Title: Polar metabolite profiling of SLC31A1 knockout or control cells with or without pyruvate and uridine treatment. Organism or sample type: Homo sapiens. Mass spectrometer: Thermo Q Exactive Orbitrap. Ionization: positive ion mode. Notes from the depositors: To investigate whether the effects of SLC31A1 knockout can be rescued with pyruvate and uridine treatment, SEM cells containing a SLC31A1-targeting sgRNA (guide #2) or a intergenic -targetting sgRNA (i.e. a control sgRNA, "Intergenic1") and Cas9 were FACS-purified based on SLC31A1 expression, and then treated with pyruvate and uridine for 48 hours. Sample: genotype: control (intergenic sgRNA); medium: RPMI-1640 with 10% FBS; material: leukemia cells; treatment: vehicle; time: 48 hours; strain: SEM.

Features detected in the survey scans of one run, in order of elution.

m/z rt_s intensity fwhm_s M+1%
411.052 792 3.6e4 17 -
406.096 793 6.1e4 17 -
988.470 795 4.5e4 12 -
172.116 797 3.7e4 350 -
988.759 797 3.6e4 28 -
552.120 797 3.5e4 22 -
120.065 798 1.9e5 155 -
347.071 798 1.1e5 12 31
380.128 798 5.9e4 12 -
176.034 798 4.1e4 15 -
214.180 798 3.3e4 329 -
100.087 800 3.5e5 40 -
276.071 800 3.5e5 11 10
203.103 800 3.4e5 56 10
194.045 800 3.0e5 11 -
212.055 800 2.2e5 11 12
286.055 800 2.0e5 12 19
385.071 800 7.6e4 12 23
339.102 800 6.5e4 12 -
425.139 800 6.4e4 11 -
240.050 800 6.4e4 11 -
660.170 800 6.0e4 11 -
382.013 800 4.9e4 12 -
73.902 800 4.5e4 6 -
344.035 800 4.3e4 11 -
681.094 800 4.0e4 9 -
138.019 800 3.8e4 8 -
89.071 800 3.7e4 201 -
464.002 800 3.3e4 12 -
222.040 800 3.0e4 11 -
366.039 801 2.9e5 14 12
258.060 801 1.8e5 11 -
441.133 801 7.2e4 11 -
388.021 801 6.1e4 15 -
687.105 801 5.1e4 9 -
322.096 801 4.8e4 14 -
422.035 801 4.6e4 14 -
166.050 801 4.2e4 19 -
129.018 801 4.1e4 12 -
654.128 801 3.8e4 12 -
